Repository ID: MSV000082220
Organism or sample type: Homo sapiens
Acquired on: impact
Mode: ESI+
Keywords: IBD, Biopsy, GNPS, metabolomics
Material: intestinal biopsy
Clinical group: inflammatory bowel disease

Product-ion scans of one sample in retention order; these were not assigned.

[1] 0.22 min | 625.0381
strong (>30%): 622.0317
medium (5-30%): 540.0082 623.0350
weak (<5%): 475.9958 477.9919 558.0186

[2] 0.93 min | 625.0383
strong (>30%): 622.0314
medium (5-30%): 540.0084 623.0342
weak (<5%): 477.9910 558.0194

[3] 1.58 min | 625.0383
strong (>30%): 622.0316
medium (5-30%): 540.0078 623.0348
weak (<5%): 477.9921 558.0186

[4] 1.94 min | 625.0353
strong (>30%): 622.0316
medium (5-30%): 540.0080 623.0345
weak (<5%): 477.9918 558.0182

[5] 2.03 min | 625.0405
strong (>30%): 622.0317
medium (5-30%): 540.0085 623.0344
weak (<5%): 477.9915 558.0176

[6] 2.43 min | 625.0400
strong (>30%): 622.0317
medium (5-30%): 540.0088 623.0346
weak (<5%): 477.9915 558.0197

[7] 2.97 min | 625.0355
strong (>30%): 622.0322
medium (5-30%): 540.0088 623.0353
weak (<5%): 477.9910 558.0193

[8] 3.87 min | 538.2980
strong (>30%): 538.2990
medium (5-30%): 535.7908
weak (<5%): 177.1144

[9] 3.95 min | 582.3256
strong (>30%): 582.3256
medium (5-30%): 133.0877 177.1105 579.3220
weak (<5%): 558.0181

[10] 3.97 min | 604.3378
strong (>30%): 604.3384
medium (5-30%): 177.1156 601.3290
weak (<5%): 133.0867 601.8227

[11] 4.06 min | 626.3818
strong (>30%): 623.0345
medium (5-30%): 541.0124 624.0380
weak (<5%): 478.9954 559.0208 622.0354

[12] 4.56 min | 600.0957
strong (>30%): 89.0608 102.0685 124.0807 133.0866 177.1142
medium (5-30%): 73.0299 80.0554 144.0805 146.0945 155.1024

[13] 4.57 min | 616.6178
strong (>30%): 89.0606 102.0684 124.0819 133.0862 144.0784 177.1143 393.9717 477.9908 540.0079 558.0197

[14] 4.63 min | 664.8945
strong (>30%): 89.0614 102.0691 124.0824 133.0869 177.1136
medium (5-30%): 80.0566 144.0789 146.0951 155.0999 166.0916

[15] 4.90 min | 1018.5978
strong (>30%): 89.0607 133.0868 177.1134 1018.5921
medium (5-30%): 102.0688 124.0821 144.0788 146.0952 166.0927 221.1400

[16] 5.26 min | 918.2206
strong (>30%): 86.0993 120.0804 129.1035 136.0760 244.0927 284.1974 315.1281 454.2349 795.4089 907.4872

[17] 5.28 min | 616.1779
strong (>30%): 557.1685 616.1813
medium (5-30%): 133.0857 413.9789 455.9853 477.9896 540.0104 558.0181 558.1733 614.1841

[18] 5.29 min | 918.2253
strong (>30%): 86.0985 120.0820 129.0997 136.0756 244.0900 284.1949 315.1303 326.1743 794.4075 907.4736

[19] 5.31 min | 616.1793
strong (>30%): 557.1664 616.1802
medium (5-30%): 477.9915 540.0038 558.0212 558.1691 614.1855
weak (<5%): 393.9683 415.9714 475.9948

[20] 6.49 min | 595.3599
strong (>30%): 595.3518
medium (5-30%): 121.0651 133.0887 144.0815 177.1137 247.2066 407.2123 451.2320 593.3443 593.6810

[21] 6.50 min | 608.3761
strong (>30%): 85.1012 89.0619 102.0686 124.0827 133.0868 144.0795 247.2042 451.2340
medium (5-30%): 199.0968 407.2019

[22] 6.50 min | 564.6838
strong (>30%): 133.0867 165.0910 177.1163 221.1400 291.2324 407.2082 451.2337
medium (5-30%): 124.0819 247.2120 495.2637

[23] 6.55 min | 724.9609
strong (>30%): 89.0613 121.0673 133.0861 144.0791 166.0930 177.1134 210.1173 247.2056 291.2330
medium (5-30%): 292.2355

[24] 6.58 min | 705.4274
strong (>30%): 705.4258
medium (5-30%): 133.0867 166.0910 247.2082 702.4120
weak (<5%): 89.0625 177.1142 639.3821 644.0081 702.9221

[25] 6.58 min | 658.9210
strong (>30%): 121.0647 124.0815 133.0860 165.0944 166.0945 177.1138 188.1033 210.1171 247.2064 291.2349

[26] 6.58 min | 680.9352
strong (>30%): 121.0684 133.0874 144.0799 177.1186 247.2068 291.2415

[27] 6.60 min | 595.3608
strong (>30%): 595.3594
medium (5-30%): 89.0603 133.0845 592.3492 593.3595
weak (<5%): 121.0660 124.0814 247.2063 291.2406 592.8481

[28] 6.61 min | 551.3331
strong (>30%): 551.3313
medium (5-30%): 89.0598 121.0645 133.0883 548.3229 548.8227 549.3281
weak (<5%): 495.2480

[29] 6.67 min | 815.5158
strong (>30%): 815.5178

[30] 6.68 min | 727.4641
strong (>30%): 727.4637
weak (<5%): 89.0621 177.1160

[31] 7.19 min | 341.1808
strong (>30%): 341.1807
medium (5-30%): 193.0573 201.0448 223.0666

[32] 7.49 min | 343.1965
strong (>30%): 343.1971
weak (<5%): 71.9523 105.0015 110.9766 123.0128 128.9873 193.0544 211.0675 241.0782 263.0964

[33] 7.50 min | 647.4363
strong (>30%): 343.1962
medium (5-30%): 344.2005 361.2066
weak (<5%): 345.2023 362.2087

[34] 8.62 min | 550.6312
strong (>30%): 550.6314

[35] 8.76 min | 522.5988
strong (>30%): 522.6004

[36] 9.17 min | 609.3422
strong (>30%): 609.3432
medium (5-30%): 609.2830

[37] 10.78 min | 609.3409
strong (>30%): 609.3416
weak (<5%): 80.9479

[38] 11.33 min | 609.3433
strong (>30%): 609.3406
weak (<5%): 158.9648 208.8918 607.3291

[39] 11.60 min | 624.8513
strong (>30%): 622.0325
medium (5-30%): 216.9248 226.9544 540.0100 623.0339
weak (<5%): 158.9641 477.9936 558.0171

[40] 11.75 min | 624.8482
strong (>30%): 622.0330
medium (5-30%): 226.9524 540.0082 558.0195 623.0355
weak (<5%): 216.9243 393.9766 477.9894

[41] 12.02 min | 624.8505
strong (>30%): 622.0319
medium (5-30%): 540.0092 623.0353
weak (<5%): 477.9940 558.0239

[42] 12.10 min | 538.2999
strong (>30%): 538.2996
medium (5-30%): 80.9511 89.0604 282.2860 283.2829 426.7999 535.3196 536.6151

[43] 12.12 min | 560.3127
strong (>30%): 560.3091
medium (5-30%): 158.9619 184.8896 537.2974
weak (<5%): 216.9228 226.9536 242.8528 494.7790 537.6310

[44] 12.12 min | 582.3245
strong (>30%): 582.3239
medium (5-30%): 580.6503
weak (<5%): 144.0794 158.9639 188.1051 226.9540 242.8506 516.2861 537.9586 580.3093

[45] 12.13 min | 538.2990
strong (>30%): 538.2988
medium (5-30%): 90.9766 158.9644 299.3061 513.2843
weak (<5%): 517.9500

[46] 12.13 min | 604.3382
strong (>30%): 601.3350 604.3382
medium (5-30%): 557.3069 557.6432 581.3231 581.6544 601.6720 602.0042 602.3409 602.8312
